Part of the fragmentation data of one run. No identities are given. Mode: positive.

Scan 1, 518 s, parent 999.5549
90.9746 4
118.8475 5
119.0861 6
135.0010 4
182.9989 5
197.9758 6
226.9533 7
251.1230 5
265.9661 11
287.9942 5
291.1920 6
333.1933 7
335.1850 12
336.1821 5
336.2610 5
337.1056 100
338.1062 23
339.1113 5
339.3054 5
419.2303 8
557.8909 5
563.3856 4
573.3532 8
663.4310 5
667.3120 6
673.4114 5
685.4353 17
686.4303 13
700.4879 6
715.4767 5
815.5367 6
931.6293 5
965.9416 5
995.8038 4
996.7156 7
997.7087 4

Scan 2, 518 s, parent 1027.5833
82.9761 3
158.9625 8
226.9501 5
265.1505 3
265.9564 3
275.0921 3
279.9917 3
282.9810 3
319.0245 3
326.9510 3
353.2550 3
360.2485 3
362.2370 4
362.9232 4
365.1357 100
366.1396 21
367.1404 4
367.2105 3
368.1877 3
391.2142 3
391.7052 3
411.2030 3
430.9084 4
478.4395 3
525.0682 3
547.4238 3
554.8792 3
631.3976 3
637.3328 3
677.3972 3
685.4329 15
686.4411 12
699.4563 3
764.5667 3
810.6031 3
859.3715 3

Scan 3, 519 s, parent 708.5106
133.1038 22
164.9873 23
217.1570 20
226.9534 28
265.9671 39
271.1583 22
327.0782 29
341.1979 20
383.1446 67
384.1475 25
401.2320 24
405.2247 21
421.2421 30
439.2067 98
440.2119 29
443.2238 24
454.9301 20
495.2637 100
496.2719 26
551.3387 30
552.3234 27
607.3932 35
644.4461 24
663.4445 47
664.4585 24
669.9442 22
670.9568 27
683.7833 21
686.8078 21
686.8443 22
687.1239 34
705.4957 78
705.5035 27
705.8177 24
706.4813 30
706.5238 35

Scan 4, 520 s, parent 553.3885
142.9350 10
158.9588 11
173.1230 11
215.1976 8
243.1416 8
263.1959 12
264.2006 7
265.9665 8
271.1708 11
282.2750 12
284.0284 8
292.1829 7
296.2555 9
298.3368 9
299.1760 8
301.1736 8
303.9131 11
311.3068 8
312.1722 12
313.1818 100
313.6761 8
314.1811 36
315.1785 18
387.1875 12
400.3111 10
485.3836 9
497.3156 8
550.6240 8
550.7962 11
550.8849 10
551.2537 7
551.3190 8
551.3691 8
551.4506 8
551.6235 14
553.3908 64

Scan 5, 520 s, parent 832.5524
104.9927 15
143.0800 12
172.1328 13
173.1544 16
175.1380 15
200.9550 11
215.0985 12
264.0662 15
331.1852 12
343.2462 13
350.7210 17
357.2308 12
369.2369 12
407.2278 12
427.3090 12
500.4113 12
507.3659 12
545.2971 15
545.3271 12
551.3517 13
553.3239 13
647.4907 16
653.6192 12
756.8707 12
764.5598 100
764.6494 17
765.5726 65
765.9960 14
766.5689 15
783.5864 14
792.5237 14
802.5739 13
829.0594 14
829.4841 12
829.5858 19
830.5998 32

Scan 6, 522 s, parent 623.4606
139.1377 12
149.1298 12
158.9639 10
159.1094 11
164.9181 10
167.1061 12
211.0942 12
213.1026 12
226.9591 12
230.9211 13
265.9699 12
270.9745 13
275.9829 16
283.0576 11
283.9817 10
291.1507 11
314.1824 24
315.1714 17
317.1664 15
318.1713 14
336.1436 12
343.2354 11
351.2093 12
352.8921 11
363.2055 12
369.1913 11
420.8637 11
433.3573 17
525.3135 11
553.3961 21
565.6901 12
591.2863 11
619.4565 14
620.4533 44
621.4503 100
623.4622 52

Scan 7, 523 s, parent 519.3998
53.9686 12
53.9802 7
118.9622 6
129.9836 10
151.1096 17
175.1095 15
219.2599 15
221.2076 7
222.1076 13
261.2240 13
262.7271 19
263.1596 100
264.1642 52
267.1582 13
269.8627 12
273.1590 17
276.1877 8
277.1801 6
283.1713 16
287.2046 11
301.2153 9
315.1819 11
315.2243 5
345.3200 9
395.0570 11
396.0260 7
473.3200 8
504.3071 6
516.3571 12
516.4048 11
517.3577 20
519.3997 35

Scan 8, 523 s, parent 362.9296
80.0727 38
90.9706 34
90.9858 27
102.9460 27
114.8812 43
115.0645 40
125.0393 32
158.9676 96
179.1507 67
194.0804 58
200.1053 27
201.1666 40
212.1515 40
226.9196 24
226.9498 100
227.0155 54
227.9616 40
231.1327 31
238.0402 58
239.0630 37
243.1031 53
254.1123 56
288.1353 40
293.2105 46
304.1803 43
305.1417 50
310.9107 43
317.2081 33
324.9867 40
332.1632 37
343.1801 31
347.1849 38
360.1612 46
360.2365 36
361.1559 54
361.2642 44

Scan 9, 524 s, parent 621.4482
90.9785 4
95.0865 3
103.8687 3
127.0599 4
147.1284 4
149.1105 4
153.0998 3
159.0795 4
162.1364 3
167.1115 4
183.1008 3
191.1772 3
211.0929 8
214.1259 3
226.9439 6
263.1628 3
291.1638 4
295.1824 3
309.1779 4
362.2429 5
363.2061 3
382.2426 3
393.2652 4
395.9039 3
397.2701 3
430.7574 4
433.3433 17
448.2955 3
469.8056 4
500.4969 4
502.2780 4
554.4108 4
618.4304 4
618.4634 5
619.4526 28
621.4506 100

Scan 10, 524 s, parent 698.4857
158.9675 5
219.0718 4
226.7432 4
226.9549 10
227.7625 4
317.1731 4
337.1012 4
343.2259 3
344.8144 4
353.8570 4
362.9279 9
367.2267 4
375.2612 3
391.7209 5
395.2157 4
415.2130 5
418.2311 4
429.3347 4
430.9130 5
434.3224 3
483.4327 4
485.3647 3
543.4036 4
631.4899 4
639.4530 4
648.3237 3
665.4737 4
695.0255 4
695.4991 8
695.5627 4
695.9579 5
696.1941 4
696.4948 5
696.7451 4
696.9758 4
698.4847 100

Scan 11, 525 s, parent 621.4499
97.1002 5
135.0080 5
158.9593 5
203.0782 5
209.1188 4
211.0952 34
212.0947 6
216.9228 5
226.9543 10
227.1718 6
255.0521 4
279.0876 5
283.1519 5
295.0323 6
308.1859 6
309.1653 7
337.2865 4
341.1761 5
361.2342 8
362.2321 16
363.2417 5
385.2346 5
385.3713 5
411.3485 4
414.1685 4
433.3416 5
464.9309 6
487.3366 5
487.9602 5
505.3359 5
533.1832 6
618.4712 15
619.3988 5
619.4636 24
619.7451 7
621.4524 100

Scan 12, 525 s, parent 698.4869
158.9611 4
159.9713 2
189.1017 3
215.1370 2
217.1228 2
226.9523 9
255.9548 2
262.1510 2
265.1507 3
294.9388 3
311.2906 3
362.9275 2
369.2380 2
384.2050 2
401.2302 3
417.2320 3
430.9251 3
446.2868 3
537.8683 2
567.8834 2
633.4882 3
660.4258 2
672.4423 2
680.6726 2
694.4747 2
695.5074 3
696.1276 5
696.4713 4
696.5120 2
696.6512 4
696.8140 2
698.4886 100

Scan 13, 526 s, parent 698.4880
226.9517 6
311.2954 1
317.1736 1
359.2119 1
362.9279 3
387.1733 1
401.2348 1
414.2336 2
415.2070 1
417.2249 2
419.2406 1
430.9140 2
614.2430 1
618.6421 1
629.4679 2
631.4838 2
633.7494 1
675.7379 1
682.2253 1
694.9470 1
695.4810 2
695.5226 3
695.7203 1
696.1368 4
696.4686 3
696.5489 2
696.8221 1
696.9807 2
698.4879 100

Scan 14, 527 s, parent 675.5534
158.9612 20
184.9005 9
197.9753 13
217.0783 9
226.9540 15
265.9583 31
272.1649 11
276.2183 9
317.9249 10
318.1767 9
331.1925 10
334.2260 10
347.2305 17
351.2141 11
361.2364 23
363.2524 100
364.2558 21
365.1387 27
366.1725 13
378.2260 15
389.2673 12
391.2455 9
393.2277 15
395.3112 9
395.3731 21
401.2123 12
402.2765 9
403.2702 11
415.2622 11
550.0145 10
584.3744 9
603.3995 10
615.6928 10
633.4290 9
672.4905 34
673.5124 46

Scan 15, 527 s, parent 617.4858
129.9888 8
164.9189 23
233.1099 9
245.1591 10
252.1326 9
254.2114 11
279.1699 12
301.2197 8
306.3248 11
307.1886 9
309.1644 9
331.2009 10
354.3515 8
360.2215 10
361.2379 100
361.2764 11
362.2379 14
363.2467 12
364.2040 9
375.2117 10
377.9632 8
411.1472 12
412.7819 10
461.3024 13
479.1625 8
560.4354 10
570.0558 10
587.3586 10
610.8422 9
614.4394 10
614.4576 8
614.7014 9
615.4553 19
615.5201 10
615.9593 10
617.4836 32

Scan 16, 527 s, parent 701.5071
158.9660 3
226.9503 14
362.9279 3
417.2226 3
430.9104 5
498.9103 3
669.9710 2
697.4927 3
697.9763 6
698.4879 100
698.9897 95
699.1243 2
699.4896 49
699.9935 12

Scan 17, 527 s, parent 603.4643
80.0552 5
129.9899 11
160.8453 5
165.0948 5
197.9816 5
203.0954 5
226.9545 12
243.1239 6
261.1734 6
265.9624 27
266.9705 8
273.2059 6
277.1776 5
293.1740 6
307.1881 8
316.2924 6
317.1732 100
318.1829 11
319.1904 17
319.2411 7
321.1917 5
331.2046 5
345.2804 6
347.2113 12
401.9535 7
412.3537 6
412.4183 5
430.9221 10
431.3527 5
505.3899 5
559.3202 5
559.4189 5
600.4700 10
601.4443 57
601.8959 5
601.9374 10

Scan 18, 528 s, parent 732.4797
111.0393 8
197.9676 7
198.0404 9
215.1839 7
226.9515 18
233.1088 8
311.1923 8
319.1814 13
345.2325 8
352.8980 7
362.9334 17
418.2420 7
475.3072 13
505.3498 9
674.4412 9
678.0144 7
679.0919 8
686.7778 11
698.4882 87
698.9902 100
699.1420 8
699.4823 20
699.9658 11
700.5051 14
701.0151 7
705.8139 8
706.4976 8
712.4739 8
721.5817 7
729.5302 34
729.6210 8
729.9632 9
730.4857 19
730.5098 15
730.5622 10
730.5837 18

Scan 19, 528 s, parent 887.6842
141.0919 9
141.9838 10
158.9676 9
192.8861 9
207.0880 10
217.0882 9
217.1252 9
235.0926 10
279.1178 10
291.1585 11
294.9336 12
321.2238 11
353.8913 9
365.1245 11
371.2142 9
469.2937 10
498.9020 14
545.4049 15
571.3723 10
613.4795 11
615.4400 9
619.1716 10
629.4047 17
631.4200 19
632.4201 18
633.4412 11
685.4808 12
728.0114 9
767.0176 10
799.0341 10
860.1486 10
884.1162 12
884.5802 15
884.6216 13
885.6378 33
887.6799 100

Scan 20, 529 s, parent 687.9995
115.1097 12
154.8347 14
160.0444 12
173.1539 28
206.1304 11
214.1657 24
249.2016 11
271.9138 11
361.2501 15
369.2699 12
377.2232 20
377.2500 16
379.2460 15
397.3105 11
401.2276 52
402.2339 34
403.2428 27
405.2158 15
417.2990 12
429.2663 11
480.3953 12
577.4346 11
651.5289 12
674.4877 11
683.9600 20
684.0654 11
684.4634 25
684.6064 12
684.8197 14
684.9703 21
685.4508 74
685.4988 100
685.9900 14
686.1161 22
686.4305 58
687.9926 14

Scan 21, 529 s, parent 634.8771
134.1085 12
158.9656 22
184.2333 11
197.9788 11
203.1974 11
226.9525 100
227.9532 10
241.1066 11
247.0903 10
294.9362 17
303.1417 10
319.1885 14
347.2203 18
348.2305 12
349.2344 11
362.9254 42
430.3250 10
430.9156 11
547.8110 9
559.4426 10
590.0703 10
603.4045 20
613.3958 15
631.4679 24
631.5870 12
631.7287 9
632.4831 45
632.5255 14
632.5497 16
632.7737 10
633.0739 10
633.1555 10

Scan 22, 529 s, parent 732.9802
158.9582 6
173.1182 6
191.9287 6
199.0713 7
217.0429 8
226.9501 37
265.9619 8
304.9548 6
323.0901 6
349.3157 6
361.2336 7
362.9238 10
365.1948 6
447.3068 6
475.3192 7
561.4028 6
634.9006 6
645.4362 6
661.4354 6
694.8624 6
698.4892 100
698.5674 13
698.8796 6
698.9873 72
699.4833 32
699.9900 23
700.4647 7
706.4794 11
709.4847 6
712.4700 7
713.5372 6
727.1039 6
729.1376 8
729.5295 16
730.5364 20
731.0211 6

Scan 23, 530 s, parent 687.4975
48.9794 16
115.1117 16
156.9823 17
173.1510 25
185.1333 28
214.1574 15
226.9523 25
231.1894 16
243.9429 20
265.9640 29
269.0700 16
272.1974 17
330.2350 16
362.9260 17
387.2308 16
401.2325 83
402.2292 25
403.2434 18
429.2803 24
431.2709 21
436.3433 17
485.3474 18
487.3463 16
501.2226 18
517.3897 17
528.4503 16
624.8990 17
651.1880 19
661.4252 17
683.4789 23
683.9711 20
684.4661 25
685.4330 100
685.4986 84
685.5955 21
687.4995 69

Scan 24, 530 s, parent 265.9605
76.0793 23
128.9521 51
129.9874 100
131.0767 40
142.0807 43
197.1931 28
207.0877 29
219.8497 43
221.0336 48
221.0957 58
221.8562 33
235.1288 55
244.8756 38
249.1447 91
252.0818 28

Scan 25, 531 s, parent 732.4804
141.0469 5
211.0904 5
226.9516 18
249.8925 5
256.9995 5
265.9604 7
271.1619 5
316.2074 5
325.1488 5
345.2211 5
357.2734 5
362.9289 5
406.9683 4
425.2002 5
450.3277 5
474.2798 5
498.9108 7
594.5175 5
607.4162 5
645.4568 5
663.4190 5
665.4130 5
674.1205 5
698.4858 100
698.9893 64
699.4858 23
699.6517 7
699.9970 21
700.4882 11
706.1522 5
728.7461 5
729.5286 13
730.1411 5
730.5106 7
730.5530 14
730.8236 7

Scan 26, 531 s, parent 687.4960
115.1143 25
117.0894 24
133.0122 17
173.1545 20
174.1641 15
177.0864 15
185.1313 24
214.1574 28
226.9567 32
231.1946 22
265.1490 16
272.2075 16
280.1351 16
289.2416 15
348.1425 15
361.2401 19
401.2321 24
401.9335 20
403.2427 22
405.2467 27
429.2882 16
430.2587 16
485.3614 20
536.3656 15
619.4707 16
627.5119 24
636.0038 16
654.9286 16
668.1324 16
683.4557 17
684.4756 24
684.4833 33
685.4366 91
685.4995 62
685.6605 17
687.5038 100

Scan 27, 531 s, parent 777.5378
158.9662 13
203.1151 15
220.1329 13
226.9556 30
265.9647 23
284.9249 13
365.1259 14
367.2004 17
374.2299 12
378.2220 15
401.9214 12
401.9540 12
440.9358 18
441.9358 12
469.9167 12
478.1617 12
508.9412 12
515.1465 14
519.3159 13
528.7615 16
599.8629 16
657.3634 13
694.1396 12
698.9845 19
700.0199 12
750.0229 16
773.5435 14
773.5624 15
773.9277 18
774.0516 19
774.2154 14
774.5634 29
775.0453 22
775.4466 15
775.5833 38
777.5402 100

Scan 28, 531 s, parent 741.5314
158.9655 49
164.9185 15
215.0992 16
226.9498 40
239.0882 15
242.9223 14
255.7704 14
265.9664 52
266.1484 16
266.9639 14
288.2137 15
365.2976 15
369.2077 15
395.0185 13
401.9421 31
404.9089 14
459.2629 21
469.9301 20
485.2867 30
486.2883 15
487.2970 26
537.9003 19
622.4065 14
655.3765 15
673.9570 14
688.0129 14
696.2369 15
727.8928 14
734.8301 15
737.5925 19
739.0073 17
739.1575 25
739.4995 29
739.5593 14
739.8411 16
741.5271 100

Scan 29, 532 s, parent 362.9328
45.9210 49
90.9367 32
90.9804 48
112.0748 29
128.0416 28
129.9952 42
133.0696 28
133.0948 40
136.9583 46
158.9652 76
168.9885 26
173.1132 37
182.1501 37
190.9879 39
191.0978 32
193.0807 42
198.9930 29
204.9359 44
207.0222 29
226.9530 100
227.9550 42
238.1330 24
243.1040 33
249.1701 28
275.1618 29
291.1483 29
292.8303 40
295.1481 36
307.0736 37
316.1475 29
346.2974 27
360.2382 37
360.2718 25
361.2192 33
361.2291 47

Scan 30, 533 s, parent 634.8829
50.0274 12
121.1085 12
124.1186 10
157.8457 11
158.9644 74
193.1596 10
226.9514 100
227.1301 11
228.9568 10
233.1118 10
294.9402 12
303.2352 10
319.1600 11
319.1956 10
320.8640 11
321.2025 10
322.1619 14
347.2230 18
348.2241 21
355.2846 13
362.9218 18
374.2418 10
377.1927 11
388.2658 10
430.9140 16
506.2755 10
536.6791 13
566.3638 10
567.3865 26
590.7226 11
592.4541 10
631.4803 25
632.4586 21
632.4969 17
632.5936 11
633.0989 13

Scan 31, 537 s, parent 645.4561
90.9745 24
129.9865 24
150.0640 24
203.1745 23
226.9508 44
233.0804 47
265.9668 34
271.1519 27
304.1912 25
305.2361 24
317.2016 26
318.1798 26
334.1783 44
337.0973 30
341.1976 23
345.1913 27
345.2172 35
359.2169 23
359.2508 26
361.2346 75
364.2122 23
371.1564 25
387.1924 24
387.2460 43
388.2511 26
389.2412 24
390.2332 24
402.3677 26
555.4360 36
568.5278 28
583.8546 23
612.1593 23
624.4218 35
641.4689 28
642.4704 28
643.4742 100

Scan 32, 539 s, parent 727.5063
195.1762 6
226.9514 12
262.2527 14
263.2565 5
265.9709 10
270.9762 6
334.2468 6
352.9481 6
361.2716 7
416.2868 6
445.2616 7
447.2808 7
547.5234 6
657.4917 6
661.4316 8
661.4949 6
681.7870 6
685.4349 15
686.4382 8
698.4819 10
705.4732 9
705.7997 6
706.4857 13
706.8102 6
706.9221 6
720.4688 6
723.5302 8
723.5530 8
723.5657 10
724.0184 8
724.5719 12
724.8306 18
725.1674 36
725.5017 29
725.8411 7
727.5065 100

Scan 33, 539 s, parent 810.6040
129.9855 45
149.1395 15
158.9618 27
212.1573 15
226.9520 96
264.9591 17
265.9651 32
335.2182 14
354.0473 14
362.9223 22
369.2296 14
408.1958 15
457.2805 14
473.3196 15
488.8029 14
513.3501 14
525.2999 18
529.3084 15
531.3380 14
556.3925 17
557.3423 15
562.5447 18
595.3551 15
608.9448 16
622.9061 15
676.4649 15
727.5135 20
745.5023 15
784.5615 18
785.8320 18
789.2134 17
805.8193 15
807.8867 14
808.5857 27
809.0798 17
810.6097 100

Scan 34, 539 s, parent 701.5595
59.0132 14
67.0483 16
91.0028 14
129.9814 22
158.9673 41
193.0042 14
226.9520 100
237.1115 14
265.9631 21
289.1861 13
294.9395 22
296.0881 14
345.2372 20
346.2543 16
347.2122 16
391.1997 26
402.2189 18
404.9319 15
413.2737 15
415.2610 15
417.2254 19
419.2438 19
443.2724 18
630.4346 15
631.9816 14
697.5738 15
698.4922 45
698.9839 48
699.1503 14
699.2502 16
699.3471 13
699.5108 36
699.5665 20
699.9971 22

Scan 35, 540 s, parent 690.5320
142.9398 26
158.9767 30
197.9789 65
216.9296 32
226.9537 35
261.1518 37
300.8289 25
307.1667 30
319.1876 43
363.2662 29
377.2274 63
387.3482 27
388.2607 33
402.2300 38
403.2356 34
420.8834 41
429.3260 26
434.2970 26
443.9645 27
480.7599 25
573.4422 47
624.4953 25
625.0370 26
631.4799 38
633.4372 48
656.5310 38
666.4274 28
672.4935 26
685.8900 28
687.1309 44
687.5153 100
687.7960 30
688.0269 27
688.4925 46
688.7761 29
690.5311 96

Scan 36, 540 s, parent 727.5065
158.9616 5
173.1521 3
216.9167 3
226.9468 3
231.0967 3
280.2646 3
303.1584 3
388.8452 3
391.9294 3
417.2347 2
485.4021 3
564.8635 3
591.4417 4
685.4276 3
686.4362 4
686.5366 3
690.9850 4
693.4734 3
704.7991 3
705.8137 4
706.1598 5
706.4854 5
707.4921 3
714.2327 3
719.8718 3
724.0207 5
724.5484 3
724.5881 3
724.8298 17
725.0350 4
725.1727 10
725.2332 3
725.2965 3
725.5118 10
725.8307 7
727.5070 100

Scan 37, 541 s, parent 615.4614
59.0851 11
98.0016 11
115.1116 12
125.0994 13
129.9870 12
203.1800 9
249.8607 12
262.2345 10
286.2821 12
292.8705 9
301.1466 10
309.3390 9
317.1728 100
318.1722 18
333.2076 10
334.2072 14
341.0399 11
345.2081 10
357.2315 12
358.2132 11
359.2263 12
361.1813 14
361.2378 18
410.3203 12
421.2029 10
443.3367 9
459.4668 11
477.3738 11
503.3615 10
544.4035 10
545.4155 9
589.3882 15
612.4455 10
613.3945 9
613.7495 12
615.4575 30

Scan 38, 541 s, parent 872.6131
106.9535 12
158.9624 17
200.9638 12
205.0408 10
226.9486 27
245.0434 11
265.9620 17
300.0606 12
313.1064 10
317.9243 15
350.1931 12
362.9225 16
377.2283 10
429.2440 11
430.9126 19
469.9261 37
472.9010 11
498.9056 14
561.3998 10
581.3392 10
583.3787 13
615.4105 16
629.5501 11
636.1584 12
674.8891 12
702.8647 12
781.9300 11
802.6171 12
859.5170 12
868.6163 19
869.1399 13
869.6682 31
870.3597 11
870.6482 18
870.7803 16
872.6150 100

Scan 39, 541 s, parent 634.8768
90.9802 7
137.0930 6
158.9643 18
197.9728 8
225.0008 6
226.9523 100
267.1878 6
269.2297 6
296.9924 6
317.1660 7
321.1872 9
337.1547 7
347.2150 9
349.2077 7
353.1054 9
361.2871 7
362.9275 14
363.9378 11
373.2261 6
375.2445 6
381.1548 6
430.9152 11
430.9761 6
505.4695 8
532.3472 6
559.9354 7
563.1964 6
563.4150 7
571.4282 7
591.4708 6
593.4746 6
609.0681 7
609.7308 8
631.1227 7
631.4709 13
632.4697 12

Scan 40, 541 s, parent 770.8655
129.9827 15
156.0964 12
158.9660 12
197.9726 18
226.9511 100
227.9619 21
249.9487 12
265.9617 23
294.9409 25
362.9299 53
420.8764 12
430.9131 44
443.2823 16
455.0785 11
473.3076 11
485.2892 22
487.3094 13
494.8407 12
498.8981 12
515.3834 13
566.8928 13
697.4275 12
703.5499 22
705.5344 11
711.1378 11
733.5023 29
734.0117 15
744.4936 14
745.4828 11
750.1799 13
750.6429 11
758.4979 12
760.8163 12
767.5602 20
768.5453 16
769.1552 13

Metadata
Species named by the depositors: Homo sapiens
MS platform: maXis
Preparation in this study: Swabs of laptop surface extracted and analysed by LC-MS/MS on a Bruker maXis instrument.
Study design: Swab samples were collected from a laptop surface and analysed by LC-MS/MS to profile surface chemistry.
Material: laptop surface swab
Setting: laptop surface
Study: laptop v3
Tags: Laptop
MassIVE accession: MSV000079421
